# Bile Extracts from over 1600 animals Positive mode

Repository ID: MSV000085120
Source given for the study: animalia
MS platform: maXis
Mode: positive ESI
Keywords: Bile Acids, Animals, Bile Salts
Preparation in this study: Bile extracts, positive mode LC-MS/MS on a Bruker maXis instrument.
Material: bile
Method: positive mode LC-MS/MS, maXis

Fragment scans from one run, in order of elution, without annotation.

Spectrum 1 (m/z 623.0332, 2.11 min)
             m/z (Th)    relative abundance
              245.939                     4
              269.937                     4
              287.947                     5
              289.942                     8
              290.927                     4
              291.935                     4
              311.951                     4
              329.955                     5
              331.954                    17
              351.957                     9
              352.943                     4
              353.954                     6
              373.963                     5
              393.971                    25
              394.973                     4
              395.959                     4
              413.975                    14
              415.971                    17
              455.988                    21
              457.987                     8
              475.991                    28
              477.988                    43
              478.990                     4
              540.005                   100
              541.008                    13
              558.015                    40
              559.017                     4
              623.031                    93

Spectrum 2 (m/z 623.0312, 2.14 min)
             m/z (Th)    relative abundance
              125.994                     4
              269.937                     4
              287.947                     5
              289.945                     7
              290.931                     5
              291.938                     5
              329.958                     4
              331.951                    14
              333.948                     4
              351.957                     7
              352.944                     5
              353.954                     5
              391.976                     4
              393.971                    22
              411.983                     4
              413.978                    15
              415.971                    13
              416.958                     4
              455.990                    20
              457.985                     5
              475.994                    23
              477.988                    38
              478.983                     6
              540.005                   100
              541.007                    11
              558.018                    29
              559.020                     4
              623.031                    84

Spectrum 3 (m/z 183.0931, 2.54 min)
             m/z (Th)    relative abundance
              115.053                     6
              128.047                     2
              128.986                     2
              129.071                     5
              131.050                     2
              135.089                     2
              141.058                     3
              142.066                     2
              148.986                     2
              156.088                     2
              157.078                     2
              167.068                     4
              168.071                    19
              169.061                     5
              179.041                     2
              183.094                   100

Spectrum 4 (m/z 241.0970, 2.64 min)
             m/z (Th)    relative abundance
              112.044                     7
              115.052                     6
              123.066                     6
              135.095                     6
              145.082                     7
              152.080                     7
              154.066                     9
              159.082                     7
              166.071                     9
              168.070                     6
              169.003                     8
              169.055                    18
              169.077                    55
              170.077                     7
              176.060                     6
              181.084                    16
              182.055                     6
              182.085                     9
              183.092                     8
              185.128                     6
              187.118                     6
              195.093                    12
              207.077                    10
              210.104                     6
              214.070                     7
              241.099                   100

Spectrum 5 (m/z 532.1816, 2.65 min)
             m/z (Th)    relative abundance
              100.106                     5
              146.064                     9
              155.035                     7
              187.058                     5
              193.117                     5
              211.063                     5
              213.097                     7
              215.141                     6
              231.137                     5
              232.056                     5
              241.126                     5
              254.032                     6
              254.058                    23
              254.100                   100
              255.101                     5
              256.096                     9
              257.099                     8
              258.080                     5
              292.161                     7
              301.008                     5
              301.066                    43
              302.074                     5
              303.068                     6
              304.060                     5
              323.163                     6
              476.226                     5
              530.146                     6
              530.218                     5

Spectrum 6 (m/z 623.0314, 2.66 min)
             m/z (Th)    relative abundance
              247.935                     5
              269.937                     5
              287.948                     5
              289.941                     7
              290.930                     5
              291.935                     5
              309.954                     5
              329.959                     5
              331.953                    15
              351.962                     8
              352.948                     4
              353.955                     4
              373.962                     4
              393.971                    20
              395.966                     5
              413.976                    18
              415.971                    12
              455.987                    22
              457.988                     7
              475.991                    24
              477.987                    40
              478.975                     4
              494.008                     4
              540.007                   100
              541.008                    14
              558.015                    34
              559.018                     5
              623.030                    93

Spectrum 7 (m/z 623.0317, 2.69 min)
             m/z (Th)    relative abundance
              125.996                     4
              267.941                     4
              269.934                     4
              287.951                     4
              289.943                     7
              290.925                     4
              291.938                     6
              329.956                     4
              331.955                    14
              333.948                     5
              351.958                    11
              352.942                     4
              353.959                     7
              373.962                     4
              391.977                     4
              393.970                    28
              395.968                     7
              413.976                    18
              415.971                    13
              455.986                    20
              457.985                     7
              475.991                    21
              477.987                    41
              478.983                     5
              540.008                   100
              541.007                    14
              558.017                    32
              623.032                    93

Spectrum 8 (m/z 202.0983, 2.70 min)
             m/z (Th)    relative abundance
              130.069                     7
              146.064                    17
              158.053                     5
              160.066                    17
              162.053                     5
              170.066                     5
              175.085                     9
              176.078                     6
              185.065                     5
              186.073                    13
              187.076                   100
              188.081                     9
              198.057                     8
              202.099                    79

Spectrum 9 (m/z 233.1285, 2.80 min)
             m/z (Th)    relative abundance
               98.070                     2
               98.101                     2
              105.028                     2
              118.070                     3
              119.033                     3
              130.032                     8
              131.039                     3
              133.033                    11
              137.051                     6
              144.086                     3
              154.079                     2
              159.972                     3
              159.998                     4
              160.041                   100
              161.044                    13
              162.039                     3
              167.022                     2
              171.088                     3
              178.046                     4
              182.050                     2
              190.037                     2
              216.107                     3
              233.126                     4

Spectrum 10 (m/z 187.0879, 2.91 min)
             m/z (Th)    relative abundance
              104.049                     5
              104.065                     4
              115.047                     5
              116.064                     6
              117.072                    22
              128.048                     9
              130.070                     5
              131.075                     6
              132.075                     8
              133.088                     5
              143.075                     7
              144.080                    12
              146.059                     6
              147.066                     5
              159.096                     5
              170.047                     7
              187.088                   100

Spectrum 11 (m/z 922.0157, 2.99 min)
             m/z (Th)    relative abundance
              216.146                     6
              298.955                     5
              301.064                    10
              539.201                     6
              598.223                     7
              702.290                     7
              734.291                     6
              848.399                     6
              922.018                   100

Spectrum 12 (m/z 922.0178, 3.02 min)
             m/z (Th)    relative abundance
              217.961                     6
              241.129                     6
              342.186                     8
              498.157                     7
              622.048                     8
              722.279                     5
              922.018                   100
